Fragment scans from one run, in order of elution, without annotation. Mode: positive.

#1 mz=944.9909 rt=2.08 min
158.050,1000|183.018,955|798.944,702|467.120,687|204.054,582|786.898,538|934.081,538|638.704,508|641.808,508|686.723,508|807.976,493|672.730,478|687.609,478|628.611,463|723.896,463|698.930,448|600.855,418|693.648,388

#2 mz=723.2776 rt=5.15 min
409.160,1000|410.163,345|107.072,150|352.917,137|156.035,135|438.919,130|221.043,126|105.059,124|411.168,122|512.096,122|336.987,118|426.243,118|315.119,116|692.239,116|570.254,114|513.807,111|293.184,107|347.956,107|335.181,103|464.789,103|301.890,99|337.100,99|401.352,99|295.982,98|503.941,98|680.931,98|691.016,98|241.094,94|255.194,94|704.516,94|422.132,92|304.958,90|338.155,90|489.881,90|719.442,90|201.001,88

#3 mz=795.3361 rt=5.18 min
409.161,1000|410.166,597|387.190,174|680.132,140|106.063,138|372.718,138|186.895,127|275.101,123|560.926,117|405.208,115|105.059,113|234.147,113|763.129,113|389.470,112|412.875,112|498.862,110|222.105,108|389.199,108|625.116,108|337.103,106|682.622,106|140.059,104|263.327,104|287.911,104|411.169,104|427.178,102|176.092,96|267.050,96|273.106,95|280.302,91|408.440,91|677.284,91|594.008,85|129.043,83|410.024,83|249.105,79

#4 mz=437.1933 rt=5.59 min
437.191,1000|168.038,110|383.153,103|305.114,90|297.050,88|149.055,87|223.105,84|119.078,80|205.183,80|111.067,79|153.045,79|105.061,77|160.033,73|255.051,73|209.065,72|263.056,70|246.982,69|175.084,68|244.101,68|338.265,66|224.089,65|121.093,63|428.302,63|112.079,62|161.124,62|416.122,62|170.044,61|229.981,61|430.155,61|277.060,59|292.956,59|303.128,59|337.114,57|93.054,55|320.385,55|282.129,54

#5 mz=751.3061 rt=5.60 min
437.191,1000|438.194,306|337.106,152|485.089,126|303.118,116|239.194,111|332.992,111|494.044,110|536.202,102|380.981,97|599.749,97|338.156,95|381.159,95|539.202,95|51.908,94|207.104,94|431.715,94|365.105,92|423.833,90|448.015,90|182.954,89|591.255,89|483.772,87|333.199,86|469.046,86|474.794,86|551.149,86|340.951,84|631.076,81|351.052,79|289.121,77|413.179,77|580.851,77|583.845,77|618.277,77|313.730,76

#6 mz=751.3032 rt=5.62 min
437.192,1000|438.200,267|168.043,119|439.205,116|357.183,110|320.160,105|194.056,103|363.868,103|187.978,100|185.119,98|431.884,98|455.214,98|496.778,97|606.045,97|390.350,95|128.961,93|256.132,93|622.257,93|657.116,91|256.824,88|413.259,86|436.062,84|196.868,81|212.836,81|514.167,81|643.117,81|659.105,81|371.779,79|410.319,79|569.035,79|179.083,78|373.767,78|398.375,76|460.330,76|337.107,74|429.903,74

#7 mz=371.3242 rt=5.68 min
268.260,1000|269.261,214|93.056,145|255.090,139|268.321,137|120.054,133|190.906,133|140.997,125|269.309,121|97.088,117|212.193,117|113.121,113|247.145,113|219.108,109|207.115,107|229.996,107|360.101,107|267.118,105|199.036,103|238.094,103|95.075,99|265.150,93|133.053,91|211.209,89|244.896,89|258.856,89|128.049,85|155.095,85|238.183,85|202.170,83|337.191,81|124.102,79|144.832,79|260.965,75|142.982,71|109.095,67

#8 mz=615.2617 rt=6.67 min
337.103,1000|338.109,287|301.144,194|335.123,169|157.097,163|131.058,157|327.073,155|345.188,143|167.178,134|195.135,134|179.089,130|159.069,126|91.043,120|337.154,120|379.140,118|185.122,116|174.083,114|398.181,114|221.141,112|368.169,108|163.063,106|227.188,106|238.951,106|591.240,106|495.175,102|148.112,100|223.943,100|613.314,100|339.170,98|487.877,98|371.170,96|539.022,96|597.482,96|163.119,94|164.924,92|233.075,92

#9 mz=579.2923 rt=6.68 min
301.138,1000|302.142,143|397.233,138|263.176,118|107.027,115|390.232,112|293.157,104|150.017,103|83.072,101|489.329,101|515.214,101|257.180,100|168.038,98|217.162,97|302.184,94|366.132,94|428.260,92|321.342,88|409.043,88|105.059,86|134.091,84|154.084,84|464.181,84|173.129,83|319.147,83|108.969,81|195.129,80|333.224,80|420.182,80|407.268,78|520.325,78|357.135,75|533.150,75|318.218,74|454.167,74|185.125,72

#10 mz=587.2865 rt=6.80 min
587.284,1000|337.091,235|343.215,175|119.039,166|171.122,166|371.185,159|314.226,154|227.191,142|270.979,140|297.992,140|335.157,140|547.063,133|180.849,130|309.159,128|434.987,128|295.192,126|212.106,123|241.122,123|426.177,123|556.908,123|239.184,118|246.223,118|338.104,116|237.141,114|243.052,114|533.103,114|139.063,111|347.845,107|232.092,104|277.056,104|419.233,104|581.253,104|156.987,100|325.170,100|257.090,97|403.283,97

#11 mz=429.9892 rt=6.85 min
204.971,1000|104.093,600|186.906,577|125.930,554|203.965,554|247.832,507|260.021,507|361.653,492|202.141,469|54.991,454|372.160,454|166.149,446|395.278,446|428.157,438|136.928,431|369.295,423|205.975,408|96.909,400|201.142,400|325.310,400|340.323,400|427.304,400|96.074,384|303.079,384|374.220,384|409.260,384|371.156,361|382.289,361|209.128,346|373.171,346|184.903,338|293.831,338|305.774,338|149.091,331|252.922,331|221.143,323

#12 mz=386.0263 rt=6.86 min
161.006,1000|159.997,604|178.149,552|324.322,514|216.065,467|218.062,391|202.076,344|252.912,344|162.999,330|371.276,306|79.036,297|260.129,297|151.137,283|229.116,283|301.134,283|200.852,278|202.047,274|231.085,274|325.331,269|369.150,269|254.232,264|285.192,264|80.937,245|163.022,245|189.125,236|384.036,231|149.047,226|179.137,212|207.098,212|233.788,212|356.188,212|105.055,207|329.078,207|150.015,203|213.936,203|136.101,198

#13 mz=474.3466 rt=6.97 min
474.348,1000|299.054,112|397.197,97|249.108,84|413.978,84|241.190,73|291.067,70|275.969,69|288.894,68|252.167,64|359.075,64|388.827,64|214.105,61|319.779,61|183.037,60|338.199,60|369.241,57|402.121,57|235.161,55|336.264,55|234.860,52|468.718,52|400.412,51|472.523,51|348.282,50|250.182,49|396.884,49|467.458,47|319.342,46|293.218,45|390.239,45|439.247,45|375.663,43|429.940,42|424.520,40|435.363,34

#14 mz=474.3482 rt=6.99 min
474.341,1000|249.014,246|305.162,246|213.007,225|411.902,225|129.058,218|89.043,212|302.021,208|381.166,208|247.141,205|386.846,201|417.225,191|168.027,184|241.097,167|364.448,164|340.150,160|457.331,157|349.947,154|117.993,150|384.153,150|227.101,147|371.265,137|460.411,137|167.037,133|219.111,133|416.222,130|401.169,126|304.867,123|341.196,123|471.749,123|298.191,119|285.041,113|382.075,113|258.092,106|431.049,106|350.051,99

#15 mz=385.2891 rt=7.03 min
385.289,1000|324.316,198|93.031,150|220.107,134|303.165,131|370.698,131|179.067,127|80.939,125|115.107,125|120.067,125|177.091,121|324.344,121|151.139,113|291.159,111|237.055,106|322.301,106|198.991,100|125.023,98|267.316,98|212.085,94|217.103,92|188.104,88|297.121,88|231.215,86|285.011,81|301.289,81|225.036,79|281.048,67|237.110,56|341.163,54|133.092,48

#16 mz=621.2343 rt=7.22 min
621.230,1000|545.196,255|544.203,222|557.222,155|214.134,127|272.794,116|619.443,114|562.228,108|390.192,103|439.884,103|548.200,103|176.116,98|222.876,98|423.231,97|603.311,97|217.018,95|256.946,95|518.792,94|260.053,92|516.070,92|559.235,92|559.302,92|488.232,91|547.219,91|537.927,89|443.875,88|606.377,88|239.215,84|239.950,84|246.052,84|412.023,84|549.206,84|604.220,84|486.183,83|151.080,81|265.169,81

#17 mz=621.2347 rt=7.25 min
619.437,1000|621.239,528|548.227,181|280.297,146|550.230,145|111.035,129|213.155,118|321.239,112|585.223,108|311.133,106|328.141,105|541.887,105|245.130,103|318.931,101|499.223,101|575.673,99|164.911,98|295.161,98|514.212,98|145.098,96|386.705,96|523.390,96|544.583,94|363.155,92|559.346,92|565.243,92|534.159,91|256.810,89|266.280,89|101.045,87|393.975,87|83.069,85|331.227,85|397.241,85|444.127,84|496.233,84

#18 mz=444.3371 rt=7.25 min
444.339,1000|109.091,169|242.098,138|291.118,126|441.308,124|233.020,121|203.101,117|299.202,109|305.937,109|338.239,105|371.936,103|385.163,103|214.070,101|166.087,100|187.886,98|225.090,98|264.257,98|425.119,98|292.847,92|271.067,90|347.208,88|206.046,86|292.004,86|215.060,84|128.035,82|435.987,82|61.019,80|427.265,80|326.085,77|292.055,75|227.116,73|204.082,71|399.320,69|82.931,67|232.096,67|389.161,67

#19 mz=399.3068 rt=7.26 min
399.303,1000|380.088,126|181.087,114|364.205,111|121.093,109|172.920,107|260.166,107|192.919,104|255.054,104|283.239,104|144.995,100|181.896,99|299.160,97|245.173,95|192.839,90|254.128,90|274.004,88|100.060,85|141.011,82|297.797,77|397.304,77|379.302,73|364.953,63|164.914,43|343.223,41

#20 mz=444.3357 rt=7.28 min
444.338,1000|218.165,362|219.129,330|137.089,321|142.056,298|174.122,280|262.265,275|321.681,275|387.190,275|85.083,261|407.192,261|191.021,257|161.096,252|110.061,248|350.040,234|428.301,234|204.085,229|353.216,225|140.049,220|181.135,220|245.220,216|294.172,216|419.172,216|173.080,206|176.954,206|347.193,202|442.152,193|318.934,184|107.080,179|189.155,179|365.922,170|387.229,170|256.221,165|352.364,161|150.054,156|442.229,156

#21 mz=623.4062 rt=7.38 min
623.407,1000|605.398,242|531.343,98|606.394,94|259.125,87|621.218,81|312.164,73|283.168,69|295.161,65|327.198,62|132.041,61|296.170,59|588.381,55|337.099,51|217.097,51|173.120,50|450.251,49|402.164,47|355.221,45|235.783,44|295.222,44|479.147,44|545.215,43|284.164,42|145.093,41|236.144,41|399.176,41|587.382,41|549.478,40|168.094,40|332.248,40|239.104,39|500.319,39|607.382,39|158.022,38|561.208,38

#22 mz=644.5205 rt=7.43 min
518.490,1000|500.478,982|262.248,838|501.487,572|519.496,300|502.486,242|280.264,207|263.246,187|625.519,168|133.090,136|520.513,129|123.105,108|83.070,96|95.075,93|281.269,93|223.996,87|185.124,86|82.951,85|500.561,85|240.129,83|149.125,81|182.183,79|283.881,79|310.201,79|312.976,79|335.321,79|637.392,79|320.306,78|127.027,77|294.281,77|501.561,77|278.245,75|397.070,74|426.788,74|501.596,74|611.252,73

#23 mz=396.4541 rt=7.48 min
396.453,1000|156.166,281|284.332,255|256.293,244|97.088,133|184.195,130|254.278,128|162.039,126|257.294,122|285.322,120|273.116,114|295.247,106|79.038,101|195.046,101|214.120,101|282.315,99|245.021,97|131.079,93|145.093,93|237.098,87|280.189,87|327.091,85|229.158,83|366.222,83|238.112,81|258.309,81|184.943,79|241.097,72|394.389,66|255.260,64|312.172,64|286.153,58|353.186,50|183.110,46|320.153,46|347.915,44

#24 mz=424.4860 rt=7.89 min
424.484,1000|284.325,211|312.350,211|189.084,153|162.974,151|184.208,141|156.171,139|163.017,133|137.089,127|161.094,127|98.048,121|109.090,121|119.071,121|112.047,119|185.206,117|197.005,117|295.151,117|408.319,115|282.313,100|265.150,98|172.199,96|175.141,94|393.324,94|367.330,90|285.333,88|310.338,84|184.112,80|369.207,80|157.094,78|200.996,76|279.889,65|232.108,61|157.174,55|394.077,55|186.189,47

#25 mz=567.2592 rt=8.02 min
567.258,1000|539.260,344|540.267,258|517.224,200|463.257,190|437.195,131|565.402,130|495.288,104|510.215,101|314.212,87|477.352,87|550.255,87|518.229,86|464.223,85|496.273,85|124.992,81|395.175,81|213.003,80|491.224,80|465.200,79|142.115,76|285.242,74|379.197,74|417.289,74|250.153,73|287.961,73|489.238,73|218.003,70|539.367,69|191.098,65|383.187,65|389.171,65|522.230,65|164.918,64|203.035,64|420.169,63

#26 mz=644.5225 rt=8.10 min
518.495,1000|519.501,615|500.482,551|501.481,449|555.272,418|554.283,404|641.283,354|262.248,342|553.279,278|581.270,276|256.254,259|520.498,233|281.262,211|539.237,211|245.218,204|642.291,204|480.252,197|201.190,185|580.299,183|213.007,181|522.534,173|501.411,171|543.155,171|83.070,169|80.942,166|428.177,166|220.207,161|399.216,161|167.024,159|552.280,159|585.126,159|329.125,150|351.215,150|518.874,147|527.380,147|234.875,145

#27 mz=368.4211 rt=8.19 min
368.426,1000|240.258,167|209.945,140|175.075,130|135.013,128|219.067,120|166.003,115|252.305,113|233.153,109|354.172,107|240.079,101|307.905,93|155.169,91|205.125,89|349.247,87|174.090,85|135.055,76|308.163,72|324.335,54

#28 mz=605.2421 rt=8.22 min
547.218,1000|605.240,695|544.963,539|603.320,497|501.336,491|136.108,443|546.219,437|477.236,419|441.111,407|151.005,389|337.095,389|373.121,389|310.267,371|602.462,371|375.205,365|239.928,353|550.131,353|232.062,347|357.976,347|450.243,347|224.008,341|255.203,335|283.278,335|550.253,335|544.049,329|546.347,329|598.312,329|309.267,323|474.243,317|551.269,317|445.107,311|260.810,305|351.223,305|411.281,305|237.104,299|347.185,299

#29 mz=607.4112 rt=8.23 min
607.413,1000|605.241,108|590.425,90|377.246,68|515.342,66|371.184,58|548.246,58|551.255,49|349.214,48|237.174,47|541.479,46|245.142,45|287.153,45|335.211,44|425.007,43|168.043,42|516.405,41|326.734,39|589.412,39|176.996,38|297.176,38|409.227,38|518.231,38|547.229,38|158.853,37|176.116,36|473.228,36|151.888,35|162.979,35|387.229,35|285.185,34|457.196,34|137.049,34|217.116,34|497.292,34|151.954,33

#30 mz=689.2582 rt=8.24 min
689.256,1000|601.241,650|602.248,525|599.218,224|598.215,223|630.244,206|657.243,200|603.258,172|587.205,134|188.974,131|255.117,126|375.228,124|333.278,119|114.064,118|164.082,118|173.038,115|349.270,113|580.248,113|456.227,111|125.065,110|604.253,110|126.065,108|93.056,106|657.380,105|615.329,103|671.265,103|146.055,102|511.228,100|258.804,97|310.972,97|361.206,97|385.272,95|572.177,93|302.826,92|604.377,92|574.219,90

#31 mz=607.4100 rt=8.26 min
607.410,1000|515.356,132|377.245,128|589.409,121|425.040,120|93.056,112|395.254,110|591.287,106|185.070,104|376.245,102|321.164,99|459.238,99|465.307,99|323.194,98|402.260,96|463.063,96|276.127,94|380.181,90|300.871,88|375.225,88|123.070,87|281.268,87|231.971,83|262.041,83|254.039,82|379.452,82|381.294,82|211.085,80|340.697,80|142.009,79|256.790,79|574.652,79|478.243,77|431.185,74|326.727,72|468.296,72

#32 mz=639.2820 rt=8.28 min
565.245,1000|639.281,876|637.266,549|566.246,438|580.269,388|578.242,202|564.235,169|607.253,167|517.228,149|480.257,142|567.246,140|579.259,138|608.253,135|466.242,127|465.236,118|190.012,117|491.207,99|518.495,98|519.238,94|466.210,91|550.264,86|620.244,81|547.239,79|581.268,79|493.266,77|577.244,77|480.729,75|535.225,72|593.298,70|229.899,69|561.296,68|477.483,67|555.998,67|235.122,66|603.717,65|133.971,63

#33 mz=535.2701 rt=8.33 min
535.269,1000|507.274,200|447.210,150|508.274,114|448.234,98|434.237,83|433.192,56|282.277,54|220.030,50|478.229,47|533.249,46|433.910,44|518.390,43|419.228,43|189.081,42|497.283,40|435.256,40|159.107,39|506.227,39|223.019,39|287.200,39|81.057,38|212.103,38|400.206,38|82.929,37|327.109,37|449.261,37|363.172,36|176.145,36|436.248,36|326.131,33|209.108,33|391.328,33|439.781,33|107.950,32|437.275,32

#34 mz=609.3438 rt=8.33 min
327.224,1000|591.340,819|609.346,754|550.249,668|592.350,552|551.258,422|328.226,339|566.340,335|445.276,323|565.310,316|564.301,252|276.855,245|265.166,239|591.248,226|477.227,216|256.883,203|150.093,200|435.212,197|337.097,194|355.061,190|581.157,190|110.094,187|237.074,187|227.027,184|478.209,184|329.082,181|536.311,177|249.158,174|491.035,174|575.163,171|123.030,168|164.914,168|346.793,168|368.284,168|265.243,165|463.213,165

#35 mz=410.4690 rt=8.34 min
410.471,1000|117.084,140|95.075,132|136.083,124|180.905,117|323.194,117|173.090,115|186.898,111|215.171,111|179.113,105|283.292,105|164.919,103|121.086,101|201.111,101|186.212,99|245.148,99|304.250,97|356.200,97|230.234,91|378.281,91|215.253,89|353.182,89|385.893,83|269.175,82|405.392,82|259.230,78|366.337,68|255.057,60|259.025,60|399.995,60|249.736,52|339.217,52|351.227,50|313.378,47

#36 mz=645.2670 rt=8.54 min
645.263,1000|613.242,244|585.239,243|262.249,230|337.109,201|500.481,177|518.489,161|543.229,124|143.963,117|586.260,117|614.254,116|198.075,114|146.091,109|501.493,108|123.074,101|280.259,100|458.965,100|81.057,98|403.345,96|95.036,95|282.122,95|243.095,92|627.327,92|135.101,90|355.104,90|334.938,88|494.272,88|569.246,88|220.006,87|303.134,87|502.491,87|244.828,85|415.002,85|540.212,85|446.429,84|595.214,84

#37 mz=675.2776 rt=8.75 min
675.277,1000|587.263,637|643.248,521|588.266,417|584.248,395|644.251,363|565.281,250|589.269,201|573.238,176|673.537,149|274.122,140|303.096,129|175.133,124|524.227,124|601.260,124|647.276,124|615.249,117|643.912,113|574.237,111|529.254,109|621.492,109|545.176,108|587.366,108|179.158,106|234.016,106|588.357,106|254.759,104|530.239,104|539.880,102|400.977,101|589.347,99|538.181,95|360.761,93|642.143,93|271.112,92|341.240,92

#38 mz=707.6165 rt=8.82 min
365.301,1000|367.318,488|366.303,237|368.323,184|365.364,71|673.285,53|369.323,52|322.812,50|312.256,46|57.035,45|222.888,42|164.913,41|364.023,41|293.929,40

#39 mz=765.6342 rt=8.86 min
367.315,1000|368.315,322|365.306,292|432.698,198|548.613,188|269.969,121|428.700,119|71.091,116|231.152,112|274.287,112|362.773,106|365.798,104|247.004,102|203.047,99|434.693,99|107.954,97|519.178,97|368.371,96|497.314,96|367.422,94|97.013,92|506.886,92|249.020,91|184.071,89|440.314,89|541.480,89|373.936,87|140.056,86|283.269,84|606.569,84|80.933,82|396.829,82|277.093,81|307.128,81|88.000,79|341.152,79

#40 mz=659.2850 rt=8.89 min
659.282,1000|628.258,220|629.257,190|97.058,175|167.086,175|270.985,175|213.109,172|55.042,170|271.107,167|302.802,167|164.912,162|333.162,162|309.103,160|95.071,155|159.087,152|166.093,150|657.521,147|381.186,145|342.162,140|329.277,137|406.282,137|630.260,137|241.144,135|237.120,132|313.181,132|486.267,130|657.312,130|186.056,125|545.280,125|552.237,125|280.832,122|437.321,122|369.139,120|595.206,120|542.231,117|279.119,115

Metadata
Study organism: Porites
Instrument: maXis
This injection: method: maXis QTOF
Study: Coral Interface Metabolomics
